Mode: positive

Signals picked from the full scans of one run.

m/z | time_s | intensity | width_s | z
602.559 | 1064 | 1.2e2 | 4 | -
445.326 | 1065 | 1.6e2 | 6 | -
592.577 | 1065 | 1.6e2 | 11 | -
501.412 | 1065 | 1.2e2 | 6 | -
463.397 | 1065 | 1.2e2 | 23 | -
465.409 | 1065 | 1.2e2 | 24 | -
468.405 | 1065 | 1.6e2 | 4 | -
618.594 | 1065 | 1.5e2 | 3 | -
620.606 | 1065 | 1.5e2 | 11 | -
526.428 | 1065 | 1.5e2 | 8 | -
524.508 | 1065 | 1.5e2 | 8 | -
542.432 | 1065 | 1.4e2 | 6 | -
505.442 | 1065 | 1.4e2 | 19 | -
508.471 | 1065 | 1.4e2 | 10 | -
396.335 | 1065 | 1.2e2 | 11 | -
684.593 | 1065 | 1.2e2 | 9 | -
527.437 | 1065 | 1.2e2 | 7 | -
461.381 | 1065 | 1.2e2 | 10 | -
498.408 | 1066 | 1.7e2 | 4 | -
562.527 | 1066 | 1.5e2 | 6 | -
590.558 | 1066 | 1.4e2 | 3 | -
548.511 | 1066 | 1.4e2 | 4 | -
656.574 | 1066 | 1.3e2 | 8 | -
574.525 | 1066 | 1.2e2 | 3 | -
487.388 | 1066 | 1.4e2 | 7 | -
556.451 | 1066 | 1.3e2 | 18 | -
507.458 | 1066 | 1.2e2 | 5 | -
632.612 | 1066 | 1.2e2 | 5 | -
459.351 | 1066 | 1.2e2 | 6 | -
512.419 | 1067 | 1.2e2 | 2 | -
571.466 | 1067 | 1.2e2 | 15 | -
670.596 | 1067 | 1.2e2 | 5 | -
410.351 | 1067 | 2.1e2 | 48 | -
486.823 | 1068 | 8.6e2 | 3 | 1
527.851 | 1068 | 5.6e2 | 3 | 1
484.828 | 1068 | 1.9e2 | 3 | -
445.792 | 1068 | 1.3e2 | 5 | -
449.790 | 1069 | 1.1e3 | 2 | 1
467.803 | 1069 | 9.5e2 | 2 | -
491.819 | 1069 | 7.7e2 | 2 | -
494.814 | 1069 | 6.2e2 | 2 | -
445.799 | 1069 | 2.5e2 | 3 | -
508.831 | 1069 | 2.0e2 | 3 | -
465.809 | 1069 | 1.9e2 | 3 | -
463.814 | 1069 | 1.4e2 | 2 | -
190.980 | 1069 | 6.8e2 | 2 | -
102.509 | 1069 | 6.6e2 | 2 | -
103.508 | 1069 | 4.6e2 | 2 | -
105.964 | 1069 | 4.3e2 | 3 | -
192.978 | 1069 | 4.1e2 | 2 | -
184.986 | 1069 | 4.0e2 | 3 | -
152.954 | 1069 | 3.4e2 | 2 | -
194.979 | 1069 | 3.3e2 | 2 | -
139.990 | 1069 | 3.2e2 | 2 | -
104.508 | 1069 | 3.1e2 | 2 | -
107.963 | 1069 | 2.7e2 | 3 | -
171.988 | 1069 | 2.6e2 | 3 | -
312.889 | 1069 | 1.9e2 | 2 | -
150.964 | 1069 | 1.4e2 | 2 | -
180.952 | 1070 | 6.3e2 | 3 | -
141.923 | 1070 | 6.3e2 | 3 | -
143.922 | 1070 | 4.7e2 | 3 | -
303.879 | 1070 | 4.7e2 | 3 | -
184.951 | 1070 | 4.1e2 | 2 | -
285.858 | 1070 | 3.3e2 | 6 | -
306.872 | 1070 | 1.9e2 | 4 | -
186.958 | 1070 | 4.5e2 | 11 | -
223.990 | 1070 | 2.7e2 | 4 | -
131.931 | 1071 | 4.1e2 | 3 | -
133.930 | 1071 | 2.0e2 | 3 | -
199.982 | 1071 | 1.2e2 | 4 | -
158.005 | 1072 | 1.3e2 | 10 | -
277.862 | 1072 | 1.2e2 | 7 | 1
110.018 | 1073 | 4.7e2 | 14 | -
295.882 | 1074 | 2.4e2 | 5 | -
297.884 | 1074 | 1.6e2 | 10 | -
303.885 | 1074 | 1.5e2 | 11 | -
151.953 | 1074 | 2.1e2 | 10 | -
158.960 | 1075 | 7.1e2 | 20 | -
130.967 | 1075 | 3.6e2 | 22 | -
149.955 | 1075 | 3.6e2 | 12 | -
153.952 | 1075 | 1.8e2 | 6 | -
182.984 | 1075 | 6.4e2 | 11 | 1
154.990 | 1075 | 4.9e2 | 17 | -
299.893 | 1075 | 2.0e2 | 12 | -
111.977 | 1076 | 2.1e2 | 19 | -
304.890 | 1076 | 1.2e2 | 9 | -
128.953 | 1076 | 2.6e2 | 18 | -
159.970 | 1077 | 1.7e2 | 19 | -
408.787 | 1078 | 1.2e2 | 12 | -
139.967 | 1078 | 1.5e2 | 17 | -
141.955 | 1079 | 9.3e2 | 37 | -
142.964 | 1079 | 1.4e2 | 21 | -
113.960 | 1080 | 8.2e2 | 31 | -
287.887 | 1081 | 4.5e2 | 13 | -
258.885 | 1081 | 3.5e2 | 17 | -
363.793 | 1081 | 1.4e2 | 14 | -
114.968 | 1083 | 1.2e2 | 24 | -
246.863 | 1085 | 2.7e2 | 18 | -
182.979 | 1095 | 1.2e2 | 4 | -
